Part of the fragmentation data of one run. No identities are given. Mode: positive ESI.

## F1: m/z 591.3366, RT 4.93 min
strong (>30%): 343.176 591.336
medium (5-30%): 136.080 164.076 211.129 225.145
weak (<5%): 180.107 283.152 466.249 467.256

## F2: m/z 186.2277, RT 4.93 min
strong (>30%): 186.227
medium (5-30%): 57.072 118.971 119.979 130.163
weak (<5%): 55.936 74.099 81.072 116.955 116.976

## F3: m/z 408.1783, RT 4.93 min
strong (>30%): 105.037 107.053
medium (5-30%): 69.036 127.043 267.094
weak (<5%): 231.073 249.083

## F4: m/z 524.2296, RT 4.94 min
strong (>30%): 105.037 267.094
medium (5-30%): 69.036 85.031 97.031 123.048 127.043 145.054 249.083
weak (<5%): 91.057

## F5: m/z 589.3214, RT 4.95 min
strong (>30%): 123.048 343.176 589.318
medium (5-30%): 136.080 164.075 211.128 225.146 397.160 409.276 464.233

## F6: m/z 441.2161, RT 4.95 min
strong (>30%): 145.033 177.060 265.163
medium (5-30%): 117.037 147.049 149.065 441.215
weak (<5%): 72.083 291.144

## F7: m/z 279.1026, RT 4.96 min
strong (>30%): 149.028 219.064 279.102
medium (5-30%): 201.052
weak (<5%): 57.072 97.068 121.032 173.057 205.093

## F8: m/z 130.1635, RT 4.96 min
strong (>30%): 88.115 130.163
medium (5-30%): 57.072 74.026 74.099 87.007 103.058
weak (<5%): 84.083 89.943 113.968

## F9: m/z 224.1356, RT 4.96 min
strong (>30%): 93.073 165.060 224.135
medium (5-30%): 58.067 60.083 79.057 91.057 113.967 119.053 121.069

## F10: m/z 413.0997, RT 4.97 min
strong (>30%): 153.023 165.023 277.043 293.038
medium (5-30%): 113.027 125.027 129.022 141.023 183.034 289.080

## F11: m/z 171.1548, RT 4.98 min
strong (>30%): 72.047 83.088 89.074 171.154
medium (5-30%): 55.056 89.943 107.954 111.084 130.971 148.982

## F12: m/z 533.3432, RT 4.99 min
strong (>30%): 126.026 462.281 480.293
medium (5-30%): 81.072 105.073 145.106 147.121 159.122 161.137 337.262

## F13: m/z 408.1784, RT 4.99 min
strong (>30%): 105.037 107.053
medium (5-30%): 69.036 127.043 267.095
weak (<5%): 231.072 249.083

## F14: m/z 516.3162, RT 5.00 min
strong (>30%): 126.026 462.281 480.292
medium (5-30%): 81.072 85.031 105.037 119.089 159.122 161.138 337.262

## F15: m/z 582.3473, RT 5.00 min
strong (>30%): 86.099 120.085 318.191
medium (5-30%): 69.072 72.083 177.108 205.104 265.162 417.262
weak (<5%): 213.166

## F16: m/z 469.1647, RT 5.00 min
strong (>30%): 137.064 147.049 179.076
medium (5-30%): 91.057 119.053 165.023 177.024 197.087 301.078
weak (<5%): 313.081

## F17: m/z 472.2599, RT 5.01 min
strong (>30%): 180.108
medium (5-30%): 108.048 124.080 138.096 168.071 303.180 347.171 472.263
weak (<5%): 120.085

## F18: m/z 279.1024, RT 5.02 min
strong (>30%): 149.028 219.064 279.102
medium (5-30%): 173.057 201.053
weak (<5%): 57.072 67.056 81.073 121.032 153.047

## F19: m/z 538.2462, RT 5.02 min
strong (>30%): 71.051 85.031 105.037 267.095
medium (5-30%): 57.036 83.052 97.032 129.059 147.070 249.084

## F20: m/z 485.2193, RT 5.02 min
strong (>30%): 243.095 378.165
medium (5-30%): 172.092 216.083 244.103
weak (<5%): 200.088 257.112 379.170

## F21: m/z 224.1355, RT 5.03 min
strong (>30%): 93.073 165.060 224.135
medium (5-30%): 58.067 60.083 79.057 91.057 113.967 119.053 121.069

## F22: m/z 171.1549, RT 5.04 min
strong (>30%): 72.047 89.074 171.154
medium (5-30%): 55.056 83.088 89.943 111.084 130.971 148.982
weak (<5%): 107.954

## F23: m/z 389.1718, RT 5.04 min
strong (>30%): 55.020 131.053 137.064 167.076 177.060 181.055 209.087 389.171
medium (5-30%): 339.133 371.156

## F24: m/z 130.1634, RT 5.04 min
strong (>30%): 88.115 130.163
medium (5-30%): 57.072 74.026 74.099 78.001 87.007 113.967
weak (<5%): 84.083 103.057

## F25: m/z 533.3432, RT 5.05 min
strong (>30%): 126.026 462.281 480.292
medium (5-30%): 95.088 105.073 145.105 147.121 159.122 161.137 337.263

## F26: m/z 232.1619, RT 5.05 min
strong (>30%): 97.068
medium (5-30%): 57.035 59.051 69.072 95.089 99.047 101.063 123.085 137.100 174.134

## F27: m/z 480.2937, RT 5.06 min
strong (>30%): 126.026
medium (5-30%): 81.072 105.073 119.089 147.122 159.122 161.138 337.263 462.281 480.292

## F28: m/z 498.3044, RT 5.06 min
strong (>30%): 126.026 480.291
medium (5-30%): 95.088 105.073 119.089 147.121 159.122 337.265 355.274 462.280

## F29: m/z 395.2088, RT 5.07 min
strong (>30%): 212.113 226.130 271.129 272.136 395.208
medium (5-30%): 120.085 124.080 198.097 254.124 271.068

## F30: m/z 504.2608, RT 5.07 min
strong (>30%): 105.037 267.094
medium (5-30%): 69.036 85.031 97.031 123.048 127.043 145.054 249.083 379.144

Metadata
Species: Mus musculus
Mass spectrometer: Q Exactive
Data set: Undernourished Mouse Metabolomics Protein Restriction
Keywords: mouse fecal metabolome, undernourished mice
